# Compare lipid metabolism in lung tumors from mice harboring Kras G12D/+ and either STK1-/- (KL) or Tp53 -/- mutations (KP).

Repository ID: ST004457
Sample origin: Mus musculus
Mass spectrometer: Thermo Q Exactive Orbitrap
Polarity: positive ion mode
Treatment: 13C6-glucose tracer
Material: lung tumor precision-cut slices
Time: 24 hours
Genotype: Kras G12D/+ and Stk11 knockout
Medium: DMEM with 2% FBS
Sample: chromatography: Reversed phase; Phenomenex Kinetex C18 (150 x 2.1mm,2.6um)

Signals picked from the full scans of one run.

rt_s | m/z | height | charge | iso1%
707 | 973.795 | 1.7e6 | - | -
707 | 901.805 | 1.3e6 | - | -
707 | 894.754 | 9.6e5 | - | -
707 | 822.599 | 3.7e6 | 1 | 48
707 | 896.769 | 2.7e6 | - | -
707 | 920.770 | 2.1e6 | 1 | 80
707 | 906.790 | 2.0e6 | 1 | 71
707 | 899.779 | 1.9e6 | - | -
707 | 859.594 | 1.5e6 | - | -
707 | 1498.121 | 1.1e6 | - | -
708 | 717.590 | 4.4e6 | 1 | 59
708 | 717.575 | 1.2e6 | - | -
708 | 844.526 | 1.2e6 | - | -
708 | 1512.100 | 6.7e6 | 1 | 88
708 | 1496.067 | 3.3e6 | 1 | 88
708 | 900.801 | 3.3e6 | - | -
708 | 1550.156 | 2.5e6 | - | -
708 | 923.779 | 2.3e6 | - | -
708 | 834.589 | 1.4e6 | - | -
708 | 824.770 | 1.3e6 | - | -
709 | 816.601 | 5.1e6 | - | -
709 | 840.573 | 4.1e6 | - | -
709 | 825.631 | 3.5e6 | - | -
709 | 1562.113 | 1.8e6 | - | -
709 | 1512.153 | 1.8e6 | - | -
709 | 817.622 | 9.8e5 | - | -
710 | 817.605 | 7.2e6 | - | -
710 | 818.608 | 6.2e6 | - | -
710 | 815.597 | 4.8e6 | - | -
710 | 1626.179 | 1.6e6 | 1 | 124
710 | 742.573 | 1.1e6 | - | -
710 | 1455.109 | 2.1e6 | - | -
710 | 831.560 | 1.7e6 | - | -
711 | 764.558 | 8.8e6 | 1 | 60
711 | 1603.181 | 2.1e6 | 1 | 95
711 | 814.574 | 1.2e6 | - | -
711 | 728.580 | 9.6e5 | - | -
711 | 1494.128 | 6.0e6 | - | -
711 | 1570.083 | 3.5e6 | 1 | 114
712 | 804.551 | 5.3e6 | 1 | 54
712 | 791.598 | 5.4e6 | - | -
712 | 790.595 | 3.8e6 | - | -
712 | 777.565 | 1.4e6 | - | -
713 | 1478.116 | 8.7e6 | 1 | 99
713 | 792.602 | 5.2e6 | - | -
713 | 1558.193 | 3.6e6 | 1 | 72
713 | 1546.085 | 6.7e6 | 1 | 108
713 | 796.616 | 6.5e6 | - | -
713 | 1553.175 | 4.4e6 | 1 | 82
713 | 1551.167 | 3.9e6 | 1 | 64
713 | 1473.108 | 2.7e6 | - | -
713 | 779.573 | 2.0e6 | 1 | 45
713 | 1573.169 | 1.7e6 | 1 | 95
713 | 1583.195 | 1.6e6 | - | -
713 | 778.572 | 1.3e6 | - | -
713 | 623.502 | 1.2e6 | - | -
713 | 773.551 | 9.6e5 | - | -
714 | 789.592 | 4.0e6 | - | -
714 | 766.595 | 3.8e6 | - | -
714 | 1525.156 | 2.4e6 | 1 | 86
714 | 1480.075 | 2.2e6 | 1 | 122
714 | 775.559 | 1.4e6 | - | -
714 | 1448.107 | 4.4e6 | 1 | 107
715 | 768.603 | 5.6e6 | - | -
715 | 777.633 | 5.3e6 | 1 | 23
715 | 746.512 | 2.1e6 | - | -
715 | 1504.036 | 1.5e6 | 1 | 111
715 | 1560.199 | 1.4e6 | - | -
715 | 866.625 | 1.2e6 | - | -
716 | 767.598 | 6.0e6 | - | -
716 | 1483.047 | 2.7e6 | - | -
716 | 600.507 | 1.5e6 | - | -
716 | 746.542 | 1.4e6 | - | -
716 | 750.558 | 1.4e6 | - | -
716 | 747.547 | 1.1e6 | - | -
716 | 765.592 | 5.4e6 | - | -
716 | 1456.038 | 5.1e6 | 1 | 74
716 | 772.528 | 3.9e6 | 1 | 74
716 | 1480.035 | 3.0e6 | 1 | 123
716 | 753.566 | 2.8e6 | - | -
716 | 1506.087 | 1.6e6 | 1 | 95
716 | 1424.106 | 1.4e6 | - | -
716 | 747.517 | 1.1e6 | - | -
716 | 602.513 | 1.0e6 | - | -
716 | 1530.095 | 9.2e5 | - | -
717 | 842.627 | 4.8e6 | - | -
717 | 755.575 | 3.5e6 | 1 | 46
717 | 729.567 | 2.3e6 | - | -
717 | 751.559 | 2.1e6 | - | -
717 | 1472.067 | 2.0e6 | 1 | 98
717 | 752.563 | 2.0e6 | - | -
717 | 727.559 | 1.3e6 | - | -
717 | 790.575 | 3.7e6 | - | -
717 | 599.503 | 2.8e6 | - | -
717 | 731.573 | 2.0e6 | - | -
717 | 730.572 | 1.7e6 | - | -
717 | 768.581 | 1.7e6 | - | -
717 | 1432.036 | 1.4e6 | - | -
717 | 648.496 | 1.4e6 | - | -
717 | 781.621 | 1.2e6 | - | -
